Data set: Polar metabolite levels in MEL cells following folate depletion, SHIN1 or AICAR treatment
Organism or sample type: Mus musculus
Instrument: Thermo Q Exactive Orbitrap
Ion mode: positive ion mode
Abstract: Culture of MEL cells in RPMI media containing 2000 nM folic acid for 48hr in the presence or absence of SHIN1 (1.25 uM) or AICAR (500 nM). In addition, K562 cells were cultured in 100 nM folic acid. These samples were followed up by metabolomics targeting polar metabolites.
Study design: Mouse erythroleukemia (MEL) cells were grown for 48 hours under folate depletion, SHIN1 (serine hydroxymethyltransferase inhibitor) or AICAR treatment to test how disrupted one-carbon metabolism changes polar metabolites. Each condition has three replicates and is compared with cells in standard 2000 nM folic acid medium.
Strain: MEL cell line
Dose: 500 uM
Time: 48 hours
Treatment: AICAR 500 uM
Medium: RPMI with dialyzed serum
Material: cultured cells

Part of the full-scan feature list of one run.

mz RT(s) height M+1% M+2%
487.303 126 7.8e5 - -
531.330 126 7.8e5 - -
560.328 126 7.4e5 - -
268.093 126 6.8e5 - -
239.212 126 6.7e5 - -
443.276 126 6.7e5 15 -
255.170 126 5.7e5 - -
152.047 126 5.6e5 - -
575.355 126 5.6e5 - -
171.149 126 5.5e5 - -
355.165 126 5.2e5 - -
482.325 126 5.0e5 22 -
357.181 126 4.8e5 - -
253.154 126 4.6e5 - -
254.065 126 4.5e5 - -
297.072 126 4.0e5 - -
436.109 126 3.7e5 - -
316.284 126 3.5e5 - -
285.130 126 3.5e5 - -
302.288 126 3.4e5 - -
284.170 126 3.3e5 - -
270.170 126 3.1e5 - -
355.224 126 3.0e5 - -
271.129 126 3.0e5 - -
357.088 126 2.9e5 - -
324.165 126 2.9e5 - -
388.088 126 2.8e5 - -
281.196 126 2.7e5 - -
275.076 126 2.6e5 - -
254.211 126 2.6e5 - -
509.380 126 2.6e5 - -
461.348 126 2.5e5 - -
280.139 127 3.0e5 - -
144.029 128 1.7e6 - -
116.034 128 1.3e6 - -
181.170 128 1.1e6 - -
237.170 128 8.5e5 - -
172.133 128 6.7e5 - -
347.108 128 6.1e5 - -
183.102 128 5.2e5 - -
154.050 128 5.0e5 - -
254.160 128 4.1e5 - -
371.229 128 4.1e5 - -
231.061 128 4.1e5 - -
442.119 128 3.2e5 - -
253.045 128 3.0e5 - -
251.076 128 2.7e5 - -
516.302 128 8.1e5 20 -
330.082 128 6.4e5 - -
338.159 128 6.3e5 - -
269.186 129 2.0e6 21 -
432.280 129 2.0e6 23 -
321.133 129 1.7e6 21 -
241.118 129 1.6e6 - -
212.067 129 1.5e6 - -
301.285 129 1.5e6 - -
331.108 129 1.5e6 - -
294.082 129 1.1e6 - -
198.040 129 1.1e6 - -
195.040 129 1.0e6 - -
237.060 129 8.4e5 - -
182.045 129 8.1e5 - -
472.276 129 7.5e5 10 -
242.175 129 6.9e5 - -
146.118 129 6.1e5 - -
298.274 129 5.8e5 - -
389.258 129 4.8e5 - -
408.114 129 4.0e5 - -
388.135 129 3.9e5 - -
402.103 129 3.5e5 - -
488.307 129 3.4e5 - -
263.113 129 3.0e5 - -
263.077 129 2.8e5 - -
279.144 129 2.6e5 - -
343.114 129 5.8e5 - -
286.092 129 4.1e5 - -
290.087 131 2.1e6 6 -
153.066 131 1.7e6 - -
229.034 131 1.7e6 - -
259.042 131 1.6e6 - -
300.290 131 1.5e6 20 -
225.196 131 1.3e6 - -
253.191 131 8.5e5 - -
452.121 131 8.3e5 8 -
183.113 131 7.8e5 - -
336.129 131 7.8e5 - -
209.056 131 6.6e5 - -
258.134 131 6.5e5 - -
143.045 131 5.6e5 - -
282.279 131 5.5e5 14 -
168.066 131 4.5e5 - -
316.103 131 3.4e5 - -
347.083 131 3.1e5 - -
410.110 131 2.8e5 - -
388.254 131 2.4e6 - -
266.223 131 7.6e5 - -
432.311 131 4.5e5 23 -
266.173 131 4.5e5 - -
280.238 131 4.1e5 - -
428.249 131 3.8e5 - -
